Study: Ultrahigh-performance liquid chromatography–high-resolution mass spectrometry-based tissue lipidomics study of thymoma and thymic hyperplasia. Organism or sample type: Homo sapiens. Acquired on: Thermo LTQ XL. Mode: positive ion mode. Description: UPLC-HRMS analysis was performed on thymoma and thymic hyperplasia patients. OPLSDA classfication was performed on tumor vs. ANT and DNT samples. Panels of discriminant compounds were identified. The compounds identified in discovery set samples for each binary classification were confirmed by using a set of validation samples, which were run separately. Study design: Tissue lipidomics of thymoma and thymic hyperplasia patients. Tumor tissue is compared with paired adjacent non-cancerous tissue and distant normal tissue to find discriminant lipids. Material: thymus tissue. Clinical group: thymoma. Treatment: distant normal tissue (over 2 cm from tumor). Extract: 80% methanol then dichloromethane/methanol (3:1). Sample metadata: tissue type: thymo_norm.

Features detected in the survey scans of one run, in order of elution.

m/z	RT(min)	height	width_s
387.267	1.80	4.9e3	5
536.368	1.80	4.6e3	5
1168.847	1.80	4.5e3	7
552.424	1.80	4.4e3	9
816.571	1.82	8.0e3	23
332.291	1.82	4.1e3	5
460.319	1.82	3.7e3	9
327.336	1.84	3.1e4	7
394.261	1.84	5.1e3	7
480.424	1.86	5.0e3	8
1124.822	1.86	4.6e3	7
556.169	1.86	3.6e3	9
392.286	1.87	2.0e4	22
355.367	1.87	1.9e4	10
196.808	1.87	5.5e3	10
171.991	1.87	5.4e3	43
817.575	1.87	4.5e3	16
571.427	1.89	1.9e4	8
549.414	1.93	2.3e4	7
324.216	1.93	2.1e4	7
549.915	1.93	7.6e3	9
1080.793	1.93	5.4e3	8
111.055	1.93	4.7e3	91
459.413	1.93	3.4e3	7
484.398	1.95	4.9e3	8
527.401	1.97	1.3e4	8
367.335	1.97	5.3e3	8
416.371	1.97	3.8e3	11
456.366	1.97	3.4e3	8
1036.767	1.98	7.3e3	9
511.252	1.98	5.1e3	11
336.325	1.98	4.1e3	9
430.281	2.00	6.3e3	11
473.303	2.00	4.6e3	11
388.341	2.00	3.9e3	11
376.341	2.02	3.9e4	6
739.603	2.02	6.7e3	5
475.283	2.02	6.5e3	10
476.373	2.02	5.9e3	12
809.567	2.02	5.5e3	8
359.314	2.02	4.9e3	8
1050.740	2.02	3.4e3	13
194.060	2.02	3.3e3	25
857.569	2.02	3.1e3	13
489.335	2.04	3.0e4	9
443.266	2.04	2.8e4	10
763.562	2.04	2.0e4	6
381.296	2.04	1.9e4	5
746.592	2.04	1.3e4	6
801.573	2.04	1.1e4	6
992.742	2.04	9.9e3	8
814.556	2.04	9.2e3	12
196.804	2.04	6.9e3	21
497.264	2.04	6.3e3	11
1006.714	2.04	5.0e3	11
236.167	2.04	4.8e3	10
481.329	2.04	4.5e3	9
760.645	2.04	4.4e3	6
198.690	2.04	4.3e3	28
1040.722	2.04	4.3e3	8
869.560	2.04	3.8e3	6
825.532	2.04	3.5e3	6
857.547	2.04	3.4e3	6
915.562	2.04	3.3e3	8
429.278	2.06	5.0e4	9
769.669	2.06	2.8e4	10
741.637	2.06	1.6e4	9
458.230	2.06	6.5e3	10
563.257	2.06	6.1e3	10
1022.710	2.06	3.7e3	8
404.372	2.06	3.3e3	11
425.360	2.06	3.1e3	9
368.424	2.07	4.5e4	8
122.096	2.07	1.3e4	86
505.387	2.07	1.0e4	10
788.675	2.07	8.9e3	9
856.566	2.07	5.2e3	16
198.691	2.07	4.7e3	5
430.367	2.07	4.6e3	10
503.407	2.07	3.4e3	14
504.404	2.09	1.7e4	14
948.716	2.09	1.1e4	9
196.801	2.09	6.9e3	10
198.687	2.09	3.6e3	12
123.055	2.11	5.9e4	21
483.375	2.11	8.3e3	10
167.012	2.18	6.7e4	109
904.690	2.18	1.3e4	9
461.361	2.18	3.2e3	11
184.985	2.22	5.6e3	92
112.050	2.24	5.2e3	10
860.663	2.26	1.4e4	9
150.112	2.28	1.0e4	48
112.075	2.28	7.2e3	60
114.091	2.32	8.2e3	249
172.096	2.32	4.0e3	16
775.564	2.32	4.0e3	7
816.638	2.33	1.4e4	8
130.086	2.35	3.0e4	110
201.008	2.37	1.2e4	48
382.285	2.37	5.3e3	8
149.128	2.39	3.4e3	26
772.612	2.43	1.4e4	8
182.985	2.43	1.1e4	143
141.138	2.45	4.1e3	41
231.970	2.45	3.5e3	36
702.210	2.46	5.2e3	9
125.107	2.50	2.9e4	309
184.073	2.50	8.6e3	120
166.086	2.50	6.0e3	98
146.117	2.50	5.3e3	7
120.065	2.50	5.1e3	50
728.585	2.52	1.4e4	10
194.117	2.52	8.6e3	153
144.982	2.60	5.0e3	93
684.560	2.63	1.6e4	9
172.133	2.67	1.0e4	160
788.540	2.67	7.8e3	11
250.956	2.69	2.4e4	233
151.096	2.69	1.3e4	180
151.061	2.71	1.1e4	193
640.533	2.73	1.6e4	9
445.365	2.73	3.6e3	16
835.585	2.80	6.3e3	24
488.444	2.80	4.5e3	11
774.563	2.82	4.5e4	9
756.548	2.82	4.2e3	6
259.965	2.82	3.4e3	54
382.285	2.84	1.1e4	8
516.423	2.84	1.0e4	26
381.277	2.84	5.2e3	7
1036.762	2.84	3.2e3	10
834.582	2.86	1.3e4	20
596.507	2.86	1.3e4	9
196.800	2.86	5.8e3	7
520.433	2.86	3.4e3	9
198.692	2.86	3.4e3	14
196.802	2.88	5.6e3	12
800.577	2.90	8.4e3	13
475.355	2.90	3.6e3	10
1008.731	2.91	5.0e3	31
312.325	2.93	7.4e3	8
675.675	2.95	5.0e4	7
383.399	2.95	3.2e4	10
355.367	2.95	6.6e3	10
649.658	2.97	1.2e4	8
198.689	2.97	3.4e3	30
104.070	2.99	4.2e4	377
818.588	2.99	1.3e4	24
123.091	2.99	6.7e3	177
814.556	2.99	4.9e3	11
446.373	2.99	3.7e3	10
816.572	3.01	2.5e4	22
552.481	3.01	1.0e4	9
798.561	3.03	1.5e4	12
115.122	3.04	3.2e4	272
125.070	3.06	7.6e3	130
474.392	3.06	4.5e3	11
874.576	3.08	4.1e3	16
196.803	3.10	5.4e3	10
508.454	3.12	8.0e3	9
774.562	3.14	3.4e4	11
240.180	3.18	6.9e3	133
196.808	3.19	5.9e3	4
196.805	3.21	6.0e3	18
642.433	3.21	3.5e3	11
671.468	3.21	3.2e3	15
100.111	3.23	2.5e4	314
168.123	3.23	1.4e4	225
136.061	3.23	1.1e4	155
113.107	3.25	2.9e4	300
800.577	3.25	6.7e3	13
150.112	3.27	9.1e3	66
670.465	3.27	6.3e3	17
464.429	3.27	4.8e3	8
111.091	3.29	2.8e4	313
116.106	3.31	1.0e4	221
109.075	3.31	1.0e4	198
195.122	3.33	2.5e4	208
144.101	3.33	2.3e4	178
536.501	3.33	6.5e3	24
698.496	3.36	8.6e3	10
445.365	3.36	3.2e3	11
186.148	3.40	6.3e3	30
180.101	3.40	4.6e3	58
517.427	3.40	3.2e3	16
520.434	3.44	1.3e4	9
684.200	3.44	3.7e3	158
433.365	3.44	3.4e3	10
434.374	3.46	1.5e4	9
126.054	3.47	1.5e4	312
196.800	3.47	5.8e3	7
492.402	3.47	4.9e3	13
130.086	3.49	3.0e4	256
110.059	3.49	2.3e4	320
415.355	3.49	4.6e3	9
488.392	3.49	4.2e3	11
798.561	3.51	1.0e4	17
196.802	3.51	6.0e3	9
476.407	3.51	4.2e3	11
431.350	3.55	5.0e3	12
832.237	3.57	4.3e3	156
417.335	3.61	2.3e4	9
143.154	3.61	8.4e3	185
508.433	3.62	4.0e3	9
128.070	3.64	6.2e3	40
143.081	3.64	4.3e3	28
612.161	3.66	8.6e3	12
198.685	3.66	3.6e3	31
196.792	3.68	4.8e3	8
187.126	3.70	6.4e3	131
146.117	3.72	3.9e3	12
552.194	3.74	3.8e3	8
556.527	3.76	6.6e3	9
139.050	3.77	5.5e3	57
141.113	3.83	2.0e4	270
265.007	3.83	4.3e3	109
149.128	3.83	3.6e3	41
196.794	3.85	5.6e3	10
139.122	3.87	7.7e3	150
784.581	3.92	3.1e3	12
530.345	3.94	1.9e4	271
123.055	3.96	5.4e4	49
304.299	3.96	6.5e3	101
114.065	3.98	1.1e4	188
694.559	3.98	6.6e3	14
1010.747	3.98	3.5e3	17
158.081	4.00	3.9e3	58
115.086	4.02	4.4e3	13
814.555	4.02	3.8e3	12
726.527	4.04	5.4e3	10
666.528	4.04	5.2e3	13
331.339	4.04	5.1e3	74
131.117	4.04	3.2e3	7
792.572	4.05	1.7e4	8
776.577	4.07	7.7e3	14
798.560	4.07	4.2e3	18
776.229	4.07	4.0e3	8
358.367	4.09	3.4e4	255
196.797	4.11	5.8e3	19
758.218	4.13	4.0e3	46
774.561	4.15	1.5e4	21
128.081	4.15	3.2e3	19
556.528	4.16	4.0e4	7
141.138	4.16	3.5e3	56
413.264	4.16	3.2e3	74
314.268	4.18	3.2e3	17
492.439	4.20	5.5e4	8
447.382	4.20	1.9e4	8
469.363	4.20	7.4e3	7
466.532	4.20	5.0e3	9
915.738	4.20	3.9e3	7
464.408	4.20	3.8e3	7
431.336	4.26	5.3e3	5
476.394	4.26	4.5e3	8
476.422	4.26	3.8e3	8
220.039	4.26	3.5e3	31
453.332	4.27	9.0e3	8
816.570	4.27	4.7e3	10
445.365	4.27	4.4e3	13
504.439	4.29	2.5e4	8
499.387	4.29	3.2e3	6
196.793	4.31	6.7e3	17
532.469	4.31	4.5e3	8
794.729	4.31	3.3e3	71
654.329	4.31	3.3e3	32
359.370	4.33	6.5e3	93
198.681	4.33	5.2e3	12
906.255	4.33	5.0e3	21
492.402	4.33	4.3e3	11
431.338	4.33	4.1e3	4
161.070	4.33	3.9e3	15
802.594	4.36	2.5e4	10
784.581	4.36	3.6e3	14
1020.767	4.38	1.3e4	18
814.556	4.38	6.6e3	8
512.486	4.40	1.7e4	10
512.480	4.40	1.0e4	10
513.522	4.40	5.9e3	7
512.462	4.40	5.6e3	7
196.798	4.42	6.3e3	5
528.532	4.42	5.9e3	7
676.548	4.42	3.1e3	7
800.578	4.44	6.3e4	9
128.127	4.44	3.1e3	9
892.647	4.45	3.6e3	25
167.154	4.45	3.1e3	4
512.523	4.47	1.0e4	12
402.392	4.47	4.7e3	84
512.536	4.47	4.6e3	11
196.795	4.49	7.3e3	14
992.737	4.51	2.8e4	17
842.587	4.51	7.5e3	11
273.493	4.51	4.9e3	8
194.060	4.51	3.5e3	46
117.138	4.52	6.7e4	31
123.055	4.52	5.6e4	5
976.741	4.52	4.0e3	27
198.677	4.54	4.2e3	14
776.540	4.56	5.3e3	16
160.096	4.56	3.2e3	12
462.145	4.60	6.0e4	10
802.593	4.62	2.1e4	9
1003.760	4.63	1.1e4	30
196.154	4.67	6.7e3	68
758.529	4.67	4.5e3	11
806.551	4.67	3.3e3	13
117.138	4.72	6.6e4	5
1002.757	4.72	1.4e4	26
975.729	4.74	6.3e3	27
198.682	4.76	4.1e3	68
388.341	4.76	3.8e3	100
203.052	4.76	3.6e3	12
116.143	4.80	4.6e4	252
800.578	4.80	4.3e4	9
974.725	4.80	9.8e3	26
464.371	4.80	5.4e3	61
698.496	4.80	4.7e3	14
843.654	4.80	4.2e3	29
516.424	4.82	2.9e4	41
544.455	4.82	2.7e4	10
726.527	4.82	8.0e3	9
842.588	4.82	6.7e3	11
385.344	4.82	4.8e3	9
780.550	4.83	3.8e3	9
826.592	4.85	4.0e3	24
437.344	4.87	2.1e4	107
196.795	4.87	6.4e3	9
614.595	4.87	4.0e3	58
825.642	4.87	3.8e3	9
834.642	4.87	3.4e3	27
114.054	4.87	3.1e3	73
642.527	4.89	5.0e3	13
866.668	4.89	4.4e3	23
670.559	4.91	5.5e3	12
774.561	4.91	3.6e3	12
174.127	4.91	3.2e3	21
548.516	4.93	8.6e3	9
133.105	4.93	6.5e3	61
416.371	4.93	4.9e3	58
129.102	4.93	3.8e3	14
806.383	4.94	1.2e4	9
810.375	4.94	3.5e3	9
696.574	4.98	1.4e4	12
668.543	4.98	1.3e4	13
196.796	4.98	5.9e3	5
176.106	5.02	3.5e3	20
776.576	5.04	6.8e3	15
658.621	5.04	5.7e3	46
686.553	5.04	5.3e3	10
198.683	5.04	4.7e3	7
447.381	5.04	3.9e3	8
686.179	5.05	6.1e3	9
196.791	5.05	6.0e3	4
574.532	5.05	5.6e3	9
823.645	5.05	5.2e3	32
680.579	5.07	3.5e3	12
1023.784	5.07	3.1e3	22
584.559	5.09	8.3e3	7
652.548	5.09	5.9e3	9
850.674	5.09	3.6e3	31
830.566	5.11	4.5e3	13
526.516	5.13	4.4e3	11
1022.784	5.15	4.4e3	26
679.567	5.15	3.4e3	11
626.212	5.16	5.2e3	9
678.564	5.20	9.7e3	10
825.581	5.22	3.4e3	11
848.657	5.24	1.7e4	22
820.625	5.24	1.0e4	22
123.055	5.27	5.8e4	46
845.670	5.27	3.2e3	12
821.629	5.29	5.1e3	21
144.065	5.31	6.0e3	47
152.070	5.31	3.5e3	8
698.497	5.37	5.4e4	8
878.667	5.37	5.7e3	19
1153.718	5.46	4.4e4	6
1170.742	5.46	8.8e3	6
166.086	5.46	5.1e3	76
860.562	5.46	3.4e3	5
386.376	5.48	7.9e3	18
1005.775	5.48	4.7e3	20
143.081	5.48	4.1e3	65
510.486	5.48	3.5e3	10
922.695	5.48	3.4e3	12
123.055	5.49	5.7e4	224
324.216	5.49	3.8e4	265
1020.768	5.49	9.6e3	20
488.392	5.49	9.1e3	17
978.757	5.49	7.8e3	15
650.533	5.49	5.0e3	10
826.591	5.49	4.4e3	23
1194.814	5.49	4.3e3	18
261.065	5.49	4.0e3	45
794.708	5.49	3.9e3	55
808.509	5.49	3.9e3	13
573.489	5.49	3.8e3	46
868.649	5.49	3.3e3	22
1048.726	5.51	4.0e3	13
